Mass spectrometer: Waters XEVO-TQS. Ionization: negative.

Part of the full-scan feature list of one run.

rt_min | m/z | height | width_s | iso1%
0.24 | 324.951 | 2.8e6 | 18 | -
0.24 | 191.187 | 1.5e6 | 14 | -
0.24 | 190.547 | 5.6e5 | 14 | -
0.27 | 284.996 | 1.2e6 | 14 | -
0.27 | 190.931 | 7.2e5 | 16 | -
0.34 | 339.165 | 1.8e6 | 6 | -
0.34 | 96.858 | 8.0e5 | 47 | -
0.37 | 176.971 | 5.4e5 | 14 | -
0.37 | 60.482 | 5.0e5 | 14 | -
0.41 | 297.418 | 9.1e5 | 24 | -
0.41 | 191.059 | 6.4e5 | 18 | -
0.41 | 341.214 | 4.0e5 | 18 | -
0.44 | 95.257 | 1.4e6 | 12 | -
0.44 | 190.675 | 8.2e5 | 33 | -
0.48 | 95.001 | 2.5e6 | 12 | -
0.48 | 96.730 | 1.5e6 | 20 | -
0.51 | 338.845 | 1.4e6 | 22 | -
0.54 | 338.973 | 1.5e6 | 8 | -
0.54 | 78.798 | 4.9e5 | 18 | -
0.58 | 325.719 | 1.1e6 | 14 | -
0.58 | 194.581 | 1.0e6 | 43 | -
0.58 | 283.523 | 8.0e5 | 22 | -
0.58 | 378.798 | 5.8e5 | 14 | -
0.61 | 194.773 | 1.2e6 | 12 | -
0.61 | 339.549 | 1.1e6 | 22 | -
0.61 | 195.157 | 1.0e6 | 18 | -
0.61 | 326.423 | 6.6e5 | 12 | -
0.61 | 296.713 | 5.2e5 | 12 | -
0.61 | 194.453 | 5.0e5 | 14 | -
0.65 | 194.517 | 1.1e6 | 29 | -
0.65 | 674.264 | 7.1e5 | 20 | -
0.65 | 78.990 | 6.7e5 | 16 | -
0.68 | 194.645 | 8.2e5 | 24 | -
0.68 | 283.075 | 7.5e5 | 12 | -
0.75 | 325.591 | 1.6e6 | 14 | -
0.75 | 78.926 | 6.1e5 | 16 | -
0.75 | 116.775 | 5.9e5 | 22 | -
0.78 | 233.066 | 8.8e5 | 22 | -
0.82 | 95.321 | 9.8e5 | 22 | -
0.82 | 296.906 | 8.5e5 | 35 | -
0.85 | 94.745 | 2.6e6 | 8 | -
0.85 | 194.709 | 1.4e6 | 18 | -
0.85 | 283.267 | 1.2e6 | 16 | -
0.85 | 283.011 | 1.2e6 | 18 | -
0.88 | 94.873 | 1.9e6 | 39 | -
0.88 | 78.798 | 7.2e5 | 12 | -
0.88 | 283.203 | 6.6e5 | 33 | -
0.88 | 296.841 | 6.6e5 | 31 | -
0.88 | 173.129 | 6.5e5 | 22 | -
0.88 | 256.694 | 5.8e5 | 10 | -
0.92 | 60.546 | 8.4e5 | 22 | -
0.92 | 190.803 | 7.6e5 | 22 | -
0.95 | 194.453 | 1.2e6 | 12 | -
0.95 | 195.221 | 1.1e6 | 16 | -
0.99 | 172.552 | 1.1e6 | 10 | -
1.02 | 194.965 | 9.3e5 | 22 | -
1.05 | 61.186 | 1.1e6 | 51 | -
1.09 | 339.485 | 1.4e6 | 6 | -
1.09 | 173.065 | 1.2e6 | 24 | -
1.09 | 338.909 | 1.1e6 | 37 | -
1.09 | 297.098 | 1.0e6 | 24 | -
1.09 | 190.611 | 9.7e5 | 20 | -
1.09 | 190.867 | 7.1e5 | 29 | -
1.09 | 168.838 | 6.6e5 | 14 | -
1.09 | 78.606 | 6.2e5 | 16 | -
1.12 | 339.229 | 1.7e6 | 22 | -
1.12 | 338.717 | 9.8e5 | 20 | -
1.12 | 296.713 | 6.1e5 | 18 | -
1.12 | 296.777 | 5.4e5 | 22 | -
1.16 | 116.647 | 7.6e5 | 12 | -
1.16 | 116.839 | 6.1e5 | 24 | -
1.19 | 95.065 | 1.9e6 | 29 | -
1.19 | 219.106 | 9.7e5 | 16 | -
1.19 | 190.547 | 9.3e5 | 24 | -
1.19 | 172.873 | 8.7e5 | 14 | -
1.19 | 173.193 | 8.1e5 | 24 | -
1.19 | 296.970 | 6.8e5 | 29 | -
1.22 | 194.645 | 1.5e6 | 18 | -
1.22 | 338.781 | 1.5e6 | 14 | -
1.22 | 339.421 | 1.2e6 | 14 | -
1.22 | 60.610 | 1.2e6 | 57 | -
1.22 | 339.293 | 9.5e5 | 22 | -
1.22 | 255.093 | 6.8e5 | 27 | -
1.26 | 311.440 | 1.0e6 | 33 | -
1.26 | 97.050 | 9.5e5 | 39 | -
1.26 | 741.228 | 7.2e5 | 16 | -
1.26 | 297.290 | 7.2e5 | 22 | -
1.26 | 297.226 | 6.8e5 | 31 | -
1.26 | 297.162 | 6.7e5 | 20 | -
1.29 | 60.674 | 1.9e6 | 22 | -
1.29 | 311.504 | 1.2e6 | 6 | -
1.29 | 172.488 | 7.9e5 | 24 | -
1.29 | 339.613 | 4.9e5 | 20 | -
1.33 | 296.841 | 5.3e5 | 10 | -
1.36 | 194.901 | 1.4e6 | 16 | -
1.36 | 172.745 | 7.1e5 | 20 | -
1.36 | 78.734 | 6.8e5 | 8 | -
1.39 | 195.029 | 1.5e6 | 16 | -
1.39 | 194.773 | 1.5e6 | 18 | -
1.39 | 339.549 | 1.4e6 | 14 | -
1.39 | 61.251 | 8.6e5 | 29 | -
1.39 | 60.482 | 6.3e5 | 39 | -
1.43 | 324.887 | 2.6e6 | 8 | -
1.43 | 172.680 | 7.3e5 | 47 | -
1.46 | 96.858 | 2.2e6 | 10 | -
1.46 | 169.287 | 1.5e6 | 16 | -
1.46 | 297.034 | 8.1e5 | 27 | -
1.50 | 841.544 | 7.0e5 | 20 | -
1.53 | 94.937 | 2.4e6 | 47 | -
1.53 | 311.312 | 2.1e6 | 14 | -
1.53 | 219.170 | 6.8e5 | 16 | -
1.53 | 94.425 | 6.2e5 | 14 | -
1.56 | 311.184 | 2.3e6 | 22 | -
1.56 | 60.994 | 1.3e6 | 41 | -
1.60 | 225.125 | 1.9e6 | 14 | -
1.60 | 225.061 | 1.3e6 | 14 | -
1.60 | 229.928 | 1.2e6 | 14 | -
1.60 | 224.805 | 9.7e5 | 14 | -
1.60 | 224.869 | 9.5e5 | 33 | -
1.60 | 747.693 | 8.8e5 | 20 | -
1.63 | 61.379 | 1.2e6 | 24 | -
1.63 | 194.581 | 1.1e6 | 10 | -
1.63 | 173.065 | 1.0e6 | 20 | -
1.63 | 283.203 | 8.0e5 | 14 | -
1.67 | 228.199 | 5.2e6 | 14 | -
1.67 | 228.263 | 5.1e6 | 16 | -
1.67 | 227.559 | 4.2e6 | 24 | -
1.67 | 228.327 | 4.0e6 | 16 | -
1.67 | 227.495 | 3.4e6 | 22 | -
1.67 | 310.928 | 1.7e6 | 59 | -
1.67 | 228.391 | 1.7e6 | 12 | -
1.67 | 338.781 | 1.7e6 | 18 | -
1.67 | 227.431 | 1.6e6 | 31 | -
1.70 | 227.815 | 6.2e6 | 16 | -
1.70 | 227.943 | 6.0e6 | 20 | -
1.70 | 228.071 | 5.9e6 | 22 | -
1.70 | 228.135 | 5.1e6 | 14 | -
1.70 | 227.687 | 4.4e6 | 27 | -
1.70 | 229.032 | 1.7e6 | 29 | -
1.70 | 339.165 | 1.4e6 | 35 | -
1.70 | 229.672 | 1.3e6 | 12 | -
1.70 | 230.184 | 1.1e6 | 27 | -
1.70 | 229.608 | 6.0e5 | 14 | -
1.73 | 227.623 | 5.1e6 | 20 | -
1.73 | 227.751 | 4.6e6 | 24 | -
1.73 | 227.879 | 3.9e6 | 37 | -
1.73 | 147.898 | 3.2e6 | 10 | -
1.73 | 147.642 | 2.8e6 | 12 | -
1.73 | 147.770 | 2.3e6 | 18 | -
1.73 | 147.514 | 2.0e6 | 10 | -
1.73 | 148.026 | 2.0e6 | 16 | -
1.73 | 228.455 | 1.9e6 | 22 | -
1.73 | 147.706 | 1.9e6 | 20 | -
1.73 | 229.992 | 1.7e6 | 14 | -
1.73 | 147.962 | 1.6e6 | 14 | -
1.73 | 147.322 | 1.3e6 | 12 | -
1.73 | 228.711 | 1.3e6 | 16 | -
1.73 | 148.154 | 1.2e6 | 33 | -
1.73 | 339.293 | 1.1e6 | 31 | -
1.73 | 147.578 | 1.0e6 | 29 | -
1.77 | 228.007 | 5.4e6 | 20 | -
1.77 | 325.271 | 2.2e6 | 22 | -
1.77 | 339.229 | 2.1e6 | 18 | -
1.77 | 148.090 | 1.6e6 | 35 | -
1.77 | 148.218 | 1.3e6 | 20 | -
1.77 | 830.725 | 9.8e5 | 20 | -
1.77 | 297.226 | 8.6e5 | 18 | -
1.80 | 148.282 | 1.4e6 | 22 | -
1.80 | 228.839 | 1.1e6 | 31 | -
1.80 | 194.645 | 7.5e5 | 12 | -
1.84 | 325.527 | 1.8e6 | 37 | -
1.84 | 325.591 | 1.4e6 | 14 | -
1.84 | 213.151 | 1.0e6 | 20 | -
1.87 | 61.186 | 1.4e6 | 35 | -
1.87 | 338.845 | 1.0e6 | 39 | -
1.90 | 146.361 | 1.6e6 | 12 | -
1.90 | 232.938 | 1.0e6 | 14 | -
1.90 | 228.519 | 6.9e5 | 27 | -
1.94 | 60.610 | 1.5e6 | 12 | -
1.94 | 338.973 | 1.3e6 | 10 | -
1.94 | 324.630 | 1.2e6 | 8 | -
1.94 | 228.775 | 1.2e6 | 33 | -
1.94 | 172.809 | 1.2e6 | 16 | -
1.94 | 255.157 | 1.0e6 | 14 | -
1.97 | 206.876 | 2.4e6 | 10 | -
1.97 | 207.132 | 2.1e6 | 16 | -
1.97 | 173.001 | 2.1e6 | 12 | -
1.97 | 206.812 | 1.8e6 | 14 | -
1.97 | 338.909 | 1.7e6 | 16 | -
1.97 | 207.196 | 1.6e6 | 22 | -
1.97 | 255.413 | 1.3e6 | 20 | -
1.97 | 96.666 | 6.0e5 | 22 | -
2.01 | 207.004 | 3.4e6 | 14 | -
2.01 | 206.619 | 2.7e6 | 10 | -
2.01 | 206.940 | 1.6e6 | 37 | -
2.01 | 207.260 | 1.5e6 | 12 | -
2.01 | 207.388 | 1.0e6 | 8 | -
2.01 | 207.324 | 8.0e5 | 22 | -
2.04 | 206.748 | 1.5e6 | 31 | -
2.04 | 311.440 | 1.4e6 | 22 | -
2.04 | 60.994 | 1.3e6 | 18 | -
2.04 | 133.105 | 1.1e6 | 12 | -
2.04 | 194.965 | 1.1e6 | 22 | -
2.04 | 212.831 | 9.8e5 | 18 | -
2.07 | 168.774 | 3.1e6 | 10 | -
2.07 | 206.684 | 1.6e6 | 22 | -
2.07 | 207.068 | 1.6e6 | 24 | -
2.11 | 132.849 | 1.4e6 | 20 | -
2.11 | 94.489 | 1.3e6 | 43 | -
2.11 | 132.785 | 9.8e5 | 18 | -
2.11 | 60.738 | 8.3e5 | 16 | -
2.11 | 136.115 | 7.6e5 | 14 | -
2.14 | 684.891 | 1.2e6 | 18 | -
2.14 | 135.987 | 1.1e6 | 14 | -
2.14 | 310.736 | 8.2e5 | 16 | -
2.18 | 324.823 | 1.9e6 | 29 | -
2.18 | 168.518 | 1.9e6 | 37 | -
2.18 | 132.721 | 1.2e6 | 35 | -
2.18 | 297.418 | 1.1e6 | 12 | -
2.18 | 226.918 | 1.1e6 | 18 | -
2.18 | 224.549 | 7.1e5 | 12 | -
2.18 | 212.895 | 6.3e5 | 18 | -
2.21 | 135.090 | 1.5e6 | 24 | -
2.21 | 134.642 | 1.2e6 | 20 | -
2.24 | 135.923 | 1.9e6 | 73 | -
2.24 | 134.706 | 1.7e6 | 18 | -
2.24 | 62.339 | 1.4e6 | 16 | -
2.24 | 60.610 | 1.2e6 | 20 | -
2.28 | 338.973 | 1.6e6 | 18 | -
2.28 | 212.639 | 1.1e6 | 31 | -
2.28 | 297.226 | 8.6e5 | 29 | -
2.31 | 135.667 | 1.3e6 | 18 | -
2.31 | 168.454 | 1.2e6 | 27 | -
2.34 | 514.211 | 6.6e6 | 12 | -
2.34 | 514.019 | 6.6e6 | 10 | -
2.34 | 514.531 | 5.7e6 | 12 | -
2.34 | 514.339 | 5.1e6 | 12 | -
2.34 | 514.467 | 5.1e6 | 18 | -
2.34 | 514.147 | 4.8e6 | 18 | -
2.34 | 95.129 | 2.0e6 | 33 | -
2.34 | 514.659 | 1.6e6 | 14 | -
2.34 | 169.287 | 1.4e6 | 27 | -
2.34 | 255.093 | 1.3e6 | 20 | -
2.34 | 162.627 | 7.2e5 | 14 | -
2.38 | 61.122 | 1.8e6 | 27 | -
2.38 | 172.809 | 1.4e6 | 16 | -
2.38 | 60.674 | 1.2e6 | 22 | -
2.38 | 233.066 | 1.1e6 | 27 | -
2.38 | 60.546 | 1.1e6 | 22 | -
2.38 | 213.023 | 9.4e5 | 16 | -
2.38 | 61.251 | 8.6e5 | 18 | -
2.41 | 60.994 | 1.7e6 | 10 | -
2.41 | 224.677 | 1.1e6 | 31 | -
2.41 | 310.928 | 9.3e5 | 18 | -
2.41 | 283.395 | 9.0e5 | 12 | -
2.45 | 311.440 | 1.6e6 | 69 | -
2.45 | 135.731 | 1.1e6 | 12 | -
2.45 | 132.657 | 9.5e5 | 16 | -
2.45 | 123.691 | 9.1e5 | 14 | -
2.48 | 207.196 | 1.8e6 | 16 | -
2.48 | 311.376 | 1.7e6 | 20 | -
2.48 | 296.841 | 1.4e6 | 14 | -
2.48 | 173.065 | 1.3e6 | 27 | -
2.48 | 172.552 | 9.3e5 | 10 | -
2.48 | 297.098 | 7.6e5 | 22 | -
2.48 | 135.603 | 7.3e5 | 24 | -
2.51 | 169.030 | 2.4e6 | 27 | -
2.58 | 95.257 | 1.8e6 | 33 | -
2.58 | 282.819 | 1.1e6 | 16 | -
2.58 | 224.869 | 1.0e6 | 27 | -
2.58 | 134.514 | 1.0e6 | 12 | -
2.58 | 296.777 | 8.9e5 | 24 | -
2.62 | 325.399 | 2.3e6 | 41 | -
2.62 | 311.248 | 1.6e6 | 20 | -
2.62 | 163.203 | 1.4e6 | 18 | -
2.62 | 61.186 | 1.1e6 | 27 | -
2.62 | 723.879 | 1.1e6 | 20 | -
2.62 | 228.519 | 1.1e6 | 16 | -
2.65 | 168.646 | 2.2e6 | 24 | -
2.65 | 219.042 | 1.2e6 | 18 | -
2.65 | 147.642 | 8.0e5 | 14 | -
2.68 | 325.079 | 3.3e6 | 8 | -
2.68 | 136.051 | 1.3e6 | 69 | -
2.68 | 232.874 | 9.0e5 | 37 | -
2.68 | 325.591 | 8.2e5 | 20 | -
2.72 | 60.738 | 2.1e6 | 41 | -
2.72 | 169.287 | 1.5e6 | 14 | -
2.72 | 708.322 | 6.5e5 | 14 | -
2.75 | 325.143 | 2.7e6 | 18 | -
2.75 | 95.001 | 1.8e6 | 20 | -
2.75 | 60.866 | 1.5e6 | 77 | -
2.75 | 135.859 | 1.5e6 | 51 | -
2.75 | 60.610 | 1.2e6 | 47 | -
2.79 | 325.015 | 2.6e6 | 10 | -
2.79 | 60.674 | 1.8e6 | 31 | -
2.79 | 95.193 | 1.7e6 | 49 | -
2.79 | 324.695 | 1.6e6 | 8 | -
2.82 | 147.130 | 3.7e6 | 41 | -
2.82 | 172.680 | 1.2e6 | 43 | -
2.85 | 135.795 | 1.4e6 | 49 | -
2.85 | 135.731 | 1.3e6 | 22 | -
2.85 | 173.001 | 1.1e6 | 18 | -
2.85 | 135.987 | 1.0e6 | 29 | -
2.85 | 95.321 | 8.6e5 | 20 | -
2.89 | 228.455 | 1.6e6 | 18 | -
2.89 | 127.085 | 8.9e5 | 14 | -
2.92 | 136.179 | 1.6e6 | 43 | -
2.92 | 311.312 | 1.4e6 | 24 | -
2.92 | 297.290 | 1.3e6 | 29 | -
2.92 | 218.914 | 1.1e6 | 20 | -
2.92 | 364.904 | 6.7e5 | 22 | -
2.96 | 310.736 | 1.1e6 | 45 | -
2.96 | 207.068 | 9.3e5 | 16 | -
2.99 | 127.021 | 1.0e6 | 37 | -
2.99 | 225.125 | 9.9e5 | 18 | -
3.02 | 94.745 | 3.0e6 | 12 | -
3.02 | 62.339 | 1.2e6 | 22 | -
3.02 | 173.129 | 1.1e6 | 12 | -
3.02 | 162.627 | 9.8e5 | 24 | -
3.06 | 338.909 | 1.8e6 | 14 | -
3.06 | 297.034 | 1.1e6 | 35 | -
3.06 | 296.906 | 9.9e5 | 55 | -
3.06 | 168.454 | 9.4e5 | 18 | -
3.09 | 296.777 | 1.2e6 | 22 | -
3.09 | 324.630 | 1.2e6 | 35 | -
3.09 | 124.075 | 1.1e6 | 16 | -
3.09 | 96.730 | 8.6e5 | 29 | -
3.09 | 365.096 | 7.8e5 | 14 | -
3.16 | 94.681 | 2.5e6 | 29 | -
3.19 | 94.617 | 2.1e6 | 20 | -
3.19 | 310.800 | 1.3e6 | 35 | -
3.19 | 296.970 | 1.2e6 | 31 | -
3.23 | 169.158 | 2.6e6 | 18 | -
3.23 | 228.391 | 1.8e6 | 8 | -
3.23 | 325.527 | 1.5e6 | 29 | -
3.23 | 126.829 | 8.4e5 | 22 | -
3.23 | 135.026 | 8.0e5 | 20 | -
3.26 | 169.287 | 1.9e6 | 22 | -
3.26 | 311.248 | 1.9e6 | 29 | -
3.26 | 61.379 | 1.0e6 | 41 | -
3.26 | 268.988 | 7.9e5 | 22 | -
3.30 | 61.251 | 1.2e6 | 29 | -
3.30 | 710.370 | 1.0e6 | 18 | -
3.30 | 173.065 | 9.7e5 | 22 | -
3.30 | 378.990 | 9.6e5 | 14 | -
3.30 | 126.765 | 9.2e5 | 22 | -
3.30 | 126.957 | 8.7e5 | 24 | -
3.33 | 60.674 | 1.6e6 | 10 | -
3.36 | 60.802 | 2.8e6 | 18 | -
3.36 | 339.229 | 1.9e6 | 16 | -
3.36 | 232.938 | 9.6e5 | 29 | -
3.36 | 233.194 | 7.3e5 | 10 | -
3.40 | 339.485 | 1.1e6 | 12 | -
3.40 | 172.680 | 1.1e6 | 24 | -
3.40 | 194.645 | 7.6e5 | 12 | -
3.43 | 136.179 | 1.3e6 | 24 | -
3.43 | 297.098 | 9.0e5 | 33 | -
3.43 | 168.454 | 6.7e5 | 20 | -
3.47 | 94.489 | 2.3e6 | 16 | -
3.47 | 136.115 | 1.6e6 | 59 | -
3.47 | 363.048 | 1.1e6 | 20 | -
3.47 | 228.903 | 8.2e5 | 35 | -
3.47 | 213.151 | 7.8e5 | 20 | -
3.50 | 229.096 | 1.3e6 | 18 | -
3.50 | 96.858 | 8.0e5 | 14 | -
3.50 | 190.995 | 7.8e5 | 14 | -
3.50 | 146.361 | 7.1e5 | 18 | -
3.53 | 339.165 | 1.2e6 | 63 | -
3.53 | 297.226 | 1.1e6 | 37 | -
3.53 | 227.431 | 7.4e5 | 10 | -
3.57 | 95.065 | 2.5e6 | 29 | -
3.57 | 172.745 | 1.3e6 | 51 | -
3.57 | 215.776 | 1.3e6 | 16 | -
3.57 | 123.883 | 9.9e5 | 18 | -
3.57 | 135.731 | 8.6e5 | 37 | -
3.57 | 97.178 | 7.7e5 | 18 | -
3.60 | 94.809 | 2.7e6 | 10 | -
3.60 | 62.339 | 1.4e6 | 37 | -
3.67 | 124.139 | 1.4e6 | 14 | -
3.67 | 61.186 | 1.3e6 | 63 | -
3.70 | 61.058 | 2.8e6 | 8 | -
3.70 | 311.312 | 1.3e6 | 37 | -
3.70 | 124.075 | 9.4e5 | 24 | -
3.74 | 94.873 | 3.3e6 | 14 | -
3.74 | 339.037 | 1.7e6 | 43 | -
3.74 | 339.421 | 8.6e5 | 27 | -
3.77 | 228.839 | 1.2e6 | 16 | -
3.77 | 60.546 | 1.0e6 | 31 | -
3.77 | 146.361 | 9.0e5 | 29 | -
3.81 | 60.674 | 1.4e6 | 35 | -
3.84 | 94.553 | 2.2e6 | 20 | -
3.84 | 60.738 | 1.6e6 | 35 | -
3.84 | 60.802 | 1.5e6 | 16 | -
3.84 | 228.391 | 9.3e5 | 20 | -
3.84 | 194.773 | 8.8e5 | 24 | -
3.87 | 94.617 | 2.4e6 | 29 | -
3.87 | 338.973 | 1.5e6 | 24 | -
3.87 | 283.203 | 1.3e6 | 39 | -
3.91 | 172.488 | 7.1e5 | 16 | -
3.94 | 95.321 | 1.3e6 | 29 | -
